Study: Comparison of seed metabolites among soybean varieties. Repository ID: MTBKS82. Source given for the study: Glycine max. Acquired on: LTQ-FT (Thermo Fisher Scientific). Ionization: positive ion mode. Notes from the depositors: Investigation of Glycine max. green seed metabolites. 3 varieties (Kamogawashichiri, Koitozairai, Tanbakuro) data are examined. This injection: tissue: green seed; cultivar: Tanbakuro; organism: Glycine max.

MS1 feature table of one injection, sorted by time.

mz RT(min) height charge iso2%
490.177 7.60 1.4e3 - -
703.271 7.60 1.3e3 - -
609.229 7.60 1.2e3 - -
1119.777 7.60 1.0e3 - -
377.041 7.60 9.2e2 - -
1118.640 7.60 8.2e2 1 -
811.464 7.60 7.5e2 - -
235.181 7.64 5.5e3 - -
381.036 7.64 1.2e3 - -
610.259 7.69 1.1e3 - -
1190.751 7.69 1.0e3 - -
433.175 7.69 8.5e2 - -
376.032 7.74 8.2e2 - -
1494.526 7.74 8.0e2 - -
377.043 7.74 7.5e2 - -
376.019 7.78 1.3e3 - -
810.898 7.78 8.9e2 - -
235.177 7.83 1.1e3 - -
1139.743 7.83 9.5e2 - -
610.246 7.88 8.3e2 - -
1123.679 7.92 8.9e2 - -
376.019 7.97 1.0e3 - -
236.184 7.97 8.2e2 - -
432.171 8.02 1.4e3 - -
378.016 8.02 1.2e3 - -
249.206 8.02 8.7e2 - -
1140.618 8.07 9.2e2 - -
811.445 8.07 8.2e2 - -
552.355 8.07 7.8e2 - -
611.287 8.11 7.2e2 - -
1118.774 8.16 1.3e3 - -
304.634 8.16 1.1e3 - -
379.039 8.21 1.6e3 - -
609.269 8.21 1.3e3 - -
249.206 8.25 9.3e2 - -
380.032 8.35 4.8e3 - -
810.895 8.35 9.5e2 - -
304.641 8.35 8.3e2 - -
810.461 8.40 1.4e3 - -
378.016 8.40 1.2e3 - -
236.184 8.40 9.5e2 - -
811.375 8.40 7.8e2 - -
1142.663 8.45 7.6e2 - -
432.172 8.50 1.3e3 - -
469.354 8.59 1.5e3 - -
460.203 8.59 1.1e3 - -
906.931 8.64 1.1e3 - -
379.039 8.69 2.0e3 - -
1118.775 8.79 1.1e3 - -
198.185 8.79 8.4e2 - -
812.419 8.79 7.7e2 - -
376.019 8.83 1.2e3 - -
810.394 8.83 1.2e3 - -
235.181 8.88 5.0e3 - -
906.430 8.93 7.9e2 - -
378.029 8.98 8.6e2 - -
249.206 8.98 7.6e2 - -
1146.758 9.03 1.1e3 - -
524.198 9.08 1.4e3 - -
1139.702 9.08 1.2e3 - -
378.016 9.08 1.1e3 - -
1119.694 9.08 1.0e3 - -
376.019 9.18 1.1e3 - -
1139.568 9.18 8.0e2 - -
1140.658 9.23 4.9e3 - -
381.080 9.43 1.5e3 - -
380.032 9.47 4.3e3 - -
810.371 9.47 2.1e3 - -
1141.660 9.57 2.0e3 - -
609.267 9.57 1.3e3 - -
810.897 9.57 9.4e2 - -
377.042 9.57 8.4e2 - -
609.242 9.67 9.0e2 - -
1139.615 9.72 1.2e3 - -
551.352 9.82 2.2e3 - -
492.175 9.87 3.8e3 - -
1494.537 9.87 2.0e3 - -
150.058 9.87 2.0e3 - -
1104.707 9.87 1.4e3 - -
324.207 9.87 1.2e3 - -
1102.577 9.87 1.1e3 - -
379.028 9.87 8.0e2 - -
210.061 9.91 4.9e3 - -
1140.565 9.91 9.1e2 - -
906.430 9.95 1.9e3 2 -
378.016 10.09 1.1e3 - -
625.291 10.09 7.3e2 - -
1118.774 10.14 1.2e3 - -
1139.615 10.34 9.7e2 - -
235.181 10.64 4.5e3 - -
551.854 10.69 1.5e3 2 -
812.421 10.69 8.2e2 - -
236.183 10.78 9.9e2 - -
1139.702 10.88 8.7e2 - -
380.022 10.88 8.5e2 - -
391.285 10.93 2.8e3 - -
376.019 10.93 1.1e3 - -
810.395 10.98 1.1e3 - -
810.850 11.03 9.1e2 - -
304.641 11.03 7.4e2 - -
469.354 11.12 1.5e3 - -
324.207 11.12 1.0e3 - -
161.050 11.17 1.5e3 - -
1139.743 11.17 8.3e2 - -
304.637 11.17 7.7e2 - -
266.233 11.17 7.6e2 - -
322.102 11.21 5.5e3 1 47
322.117 11.21 2.7e3 1 -
664.224 11.21 2.5e3 1 -
323.114 11.21 1.6e3 - -
322.090 11.21 1.5e3 - -
609.268 11.21 1.3e3 - -
1119.818 11.21 7.4e2 - -
643.223 11.25 1.8e3 - -
643.179 11.25 1.6e3 - -
1119.642 11.25 7.9e2 - -
1494.535 11.28 1.2e3 - -
810.963 11.28 1.2e3 - -
1118.774 11.32 1.5e3 - -
1118.813 11.32 1.3e3 - -
376.019 11.32 1.2e3 - -
1119.694 11.32 9.9e2 - -
810.895 11.41 9.1e2 - -
1146.757 11.46 1.3e3 1 -
235.184 11.46 9.5e2 - -
469.354 11.51 1.6e3 - -
540.947 11.51 1.3e3 - -
235.181 11.55 4.4e3 - -
1118.689 11.55 1.5e3 - -
609.242 11.55 8.1e2 - -
666.133 11.60 2.9e3 - -
304.141 11.60 1.8e3 2 -
321.099 11.60 1.5e3 - -
1101.821 11.60 7.9e2 - -
405.197 11.60 7.8e2 - -
304.157 11.64 4.6e3 - -
1120.732 11.64 1.5e3 - -
378.016 11.64 1.3e3 - -
641.192 11.68 3.7e3 - -
380.301 11.68 2.4e3 - -
474.227 11.68 1.2e3 - -
474.234 11.68 9.1e2 - -
173.128 11.72 3.2e3 - -
1232.796 11.72 2.4e3 1 -
522.381 11.72 1.6e3 - -
523.383 11.72 1.2e3 - -
1123.682 11.72 1.0e3 - -
610.233 11.72 8.0e2 - -
1140.620 11.76 8.0e2 - -
524.198 11.81 4.1e3 - -
1140.659 11.85 3.2e3 1 -
551.853 11.89 1.1e3 - -
1118.638 11.89 8.7e2 - -
540.612 11.94 1.6e3 - -
1146.758 11.99 1.2e3 - -
321.083 12.03 4.1e3 - -
1102.620 12.03 1.8e3 - -
492.158 12.06 3.8e3 - -
1232.796 12.06 2.6e3 - -
1494.528 12.06 2.5e3 - -
338.254 12.06 2.0e3 - -
611.288 12.06 1.4e3 - -
811.468 12.06 1.0e3 - -
160.548 12.09 5.2e3 - -
321.605 12.09 4.5e3 - -
522.379 12.09 2.2e3 - -
810.350 12.09 1.9e3 - -
173.126 12.09 1.8e3 - -
381.036 12.09 1.7e3 - -
810.894 12.09 1.4e3 - -
810.326 12.09 1.1e3 - -
391.275 12.09 1.0e3 - -
610.214 12.09 9.2e2 - -
380.301 12.12 2.3e3 - -
236.184 12.12 1.7e3 - -
474.219 12.15 4.7e3 - -
173.129 12.15 3.8e3 - -
1119.693 12.23 1.0e3 - -
391.285 12.28 2.7e3 - -
235.175 12.33 1.1e3 - -
1119.778 12.33 1.0e3 - -
323.183 12.37 4.4e3 - -
360.150 12.37 8.1e2 - -
249.206 12.37 8.0e2 - -
416.119 12.42 3.2e3 - -
551.352 12.42 1.9e3 - -
469.354 12.42 1.3e3 - -
235.173 12.42 7.5e2 - -
378.016 12.47 1.1e3 - -
420.186 12.52 1.6e3 - -
540.613 12.52 1.5e3 - -
235.181 12.56 5.1e3 - -
376.019 12.66 1.3e3 - -
540.947 12.71 1.3e3 - -
612.268 12.76 2.7e3 3 -
485.107 12.76 1.1e3 - -
324.207 12.76 1.1e3 - -
353.163 12.81 2.4e3 - -
1102.829 12.81 7.5e2 - -
436.343 12.81 7.3e2 - -
379.039 12.86 1.8e3 - -
304.634 12.86 1.1e3 - -
810.896 12.86 1.1e3 - -
378.016 12.86 1.1e3 - -
1118.636 12.86 9.6e2 - -
1147.760 12.90 1.0e3 - -
405.197 12.90 7.4e2 - -
485.108 12.95 1.6e3 - -
469.241 13.00 3.5e3 - -
655.282 13.05 2.6e3 - -
377.043 13.05 9.1e2 - -
378.016 13.14 1.1e3 - -
986.301 13.19 1.3e3 - -
376.018 13.19 1.1e3 - -
523.097 13.19 1.0e3 - -
1101.824 13.19 8.3e2 - -
485.108 13.23 4.2e3 1 -
485.150 13.23 4.2e3 1 -
242.566 13.23 2.1e3 - -
420.186 13.23 2.0e3 - -
609.267 13.23 1.4e3 - -
1052.983 13.23 9.6e2 - -
294.264 13.23 8.5e2 - -
1118.775 13.28 1.3e3 - -
541.281 13.28 1.1e3 - -
348.130 13.33 1.4e3 - -
551.854 13.37 1.8e3 - -
266.232 13.37 8.5e2 - -
1140.658 13.42 3.6e3 - -
469.354 13.42 1.7e3 - -
378.016 13.47 1.1e3 - -
552.356 13.52 7.4e2 - -
499.156 13.57 2.3e3 - -
384.140 13.57 2.1e3 - -
405.448 13.57 7.7e2 - -
1139.654 13.67 5.5e3 - -
413.166 13.67 1.7e3 - -
236.184 13.67 1.2e3 - -
1118.689 13.72 1.9e3 - -
379.039 13.72 1.5e3 - -
304.641 13.72 8.6e2 - -
249.207 13.72 8.5e2 - -
1124.681 13.76 8.4e2 - -
540.947 13.81 1.9e3 - -
624.286 13.86 2.0e3 - -
1119.694 13.86 1.3e3 1 -
235.186 13.86 8.8e2 - -
380.032 13.91 5.0e3 - -
376.032 13.91 9.2e2 - -
810.850 13.91 9.0e2 - -
624.261 13.96 3.9e3 - -
811.920 13.96 2.3e3 - -
376.019 13.96 1.2e3 - -
469.354 14.00 1.7e3 - -
378.016 14.05 1.4e3 - -
1101.578 14.05 1.1e3 1 -
1266.782 14.10 3.9e3 1 -
556.364 14.10 3.8e3 - -
166.085 14.10 2.4e3 - -
207.114 14.10 2.4e3 - -
166.082 14.10 2.0e3 - -
166.088 14.10 1.9e3 - -
207.110 14.10 1.9e3 - -
810.461 14.10 1.5e3 1 -
810.393 14.10 1.0e3 - -
198.185 14.10 8.5e2 - -
610.311 14.10 8.5e2 - -
166.087 14.14 3.1e3 - -
166.085 14.14 2.2e3 - -
311.124 14.14 1.8e3 - -
166.083 14.14 1.7e3 - -
609.267 14.14 1.6e3 - -
810.943 14.14 1.6e3 2 -
810.896 14.22 1.3e3 - -
1118.640 14.22 1.1e3 - -
220.118 14.32 2.0e3 - -
485.140 14.37 1.1e3 - -
380.032 14.46 5.2e3 - -
566.186 14.46 1.5e3 - -
344.182 14.56 1.9e3 - -
540.612 14.56 1.6e3 - -
391.087 14.60 1.1e3 - -
376.019 14.65 1.3e3 - -
235.177 14.65 1.1e3 - -
266.234 14.70 7.6e2 - -
607.265 14.75 8.8e2 - -
408.114 14.84 1.4e3 - -
249.206 14.84 1.1e3 - -
810.828 14.89 9.5e2 - -
811.923 14.93 1.3e3 - -
289.072 14.93 8.6e2 - -
377.041 14.98 1.2e3 - -
289.071 14.98 1.1e3 - -
1119.642 14.98 8.1e2 - -
702.297 15.03 3.4e3 - -
737.172 15.03 1.6e3 - -
613.177 15.08 4.3e3 - -
304.641 15.08 1.0e3 - -
630.204 15.12 2.7e3 - -
469.133 15.12 1.6e3 - -
486.162 15.17 8.3e2 - -
1118.773 15.21 1.4e3 - -
380.032 15.26 5.2e3 - -
435.169 15.30 4.7e3 - -
434.153 15.30 2.2e3 - -
434.173 15.30 1.9e3 - -
434.140 15.30 1.5e3 - -
434.179 15.30 1.5e3 - -
376.019 15.30 1.3e3 - -
434.149 15.30 1.3e3 - -
266.233 15.35 1.1e3 - -
1139.615 15.35 9.1e2 - -
1118.853 15.35 7.3e2 - -
810.441 15.45 1.9e3 - -
1119.777 15.45 1.1e3 - -
1147.760 15.45 7.9e2 - -
374.108 15.49 7.9e2 - -
392.288 15.49 7.4e2 - -
236.184 15.54 1.0e3 - -
391.293 15.54 7.7e2 - -
1123.677 15.64 1.8e3 - -
786.165 15.64 1.6e3 - -
376.024 15.64 1.2e3 - -
376.019 15.68 1.4e3 - -
397.170 15.73 3.3e3 - -
810.482 15.73 7.6e2 2 -
236.184 15.82 1.5e3 - -
268.082 15.82 1.2e3 - -
266.233 15.82 1.2e3 - -
740.214 15.82 9.7e2 - -
382.030 15.82 8.8e2 - -
224.186 15.82 7.7e2 - -
739.150 15.87 2.8e3 - -
624.150 15.87 1.0e3 - -
406.153 15.92 1.1e3 - -
811.376 15.92 8.7e2 - -
405.176 15.96 2.8e3 - -
266.233 16.01 1.1e3 - -
445.216 16.05 5.1e3 1 -
445.202 16.05 3.7e3 - -
516.267 16.05 3.0e3 - -
249.206 16.05 1.4e3 - -
1146.757 16.05 1.3e3 - -
378.029 16.05 1.2e3 - -
294.264 16.05 1.1e3 - -
611.288 16.05 1.0e3 - -
376.019 16.09 1.5e3 - -
378.016 16.09 1.5e3 - -
1118.813 16.09 1.3e3 1 -
376.032 16.09 1.2e3 - -
609.242 16.09 9.4e2 - -
541.280 16.09 9.4e2 - -
380.022 16.09 8.9e2 - -
397.170 16.13 4.1e3 - -
414.198 16.13 2.9e3 - -
540.612 16.13 1.8e3 - -
376.028 16.18 2.4e3 - -
1141.659 16.18 1.6e3 - -
1102.787 16.18 1.1e3 - -
236.185 16.18 9.8e2 - -
1102.620 16.18 9.0e2 - -
445.194 16.22 2.8e3 - -
462.241 16.22 2.3e3 - -
405.197 16.26 1.0e3 - -
648.208 16.33 4.9e3 1 -
102.548 16.33 4.7e3 - -
1494.523 16.33 2.7e3 - -
246.119 16.33 2.2e3 - -
609.307 16.33 2.0e3 - -
235.173 16.33 1.5e3 - -
378.045 16.33 1.5e3 - -
610.272 16.33 1.3e3 - -
376.013 16.33 7.5e2 - -
102.548 16.37 4.4e3 - -
409.199 16.37 3.7e3 - -
409.176 16.37 3.3e3 - -
625.225 16.37 2.3e3 - -
561.171 16.37 1.8e3 - -
246.115 16.37 1.8e3 - -
609.267 16.37 1.7e3 - -
609.229 16.37 1.7e3 - -
102.547 16.37 1.3e3 - -
625.260 16.37 9.8e2 - -
391.291 16.37 8.7e2 - -
810.371 16.41 2.4e3 - -
671.209 16.44 4.1e3 - -
810.394 16.44 1.5e3 2 -
449.117 16.51 2.5e3 - -
449.124 16.51 1.7e3 - -
224.551 16.51 1.2e3 - -
380.042 16.51 9.4e2 - -
450.126 16.51 9.1e2 - -
1102.613 16.51 8.0e2 - -
449.094 16.55 5.3e3 1 -
449.081 16.55 3.6e3 - -
449.088 16.55 3.0e3 - -
484.145 16.55 2.1e3 - -
467.104 16.55 1.3e3 - -
551.352 16.59 1.8e3 - -
376.019 16.59 1.4e3 - -
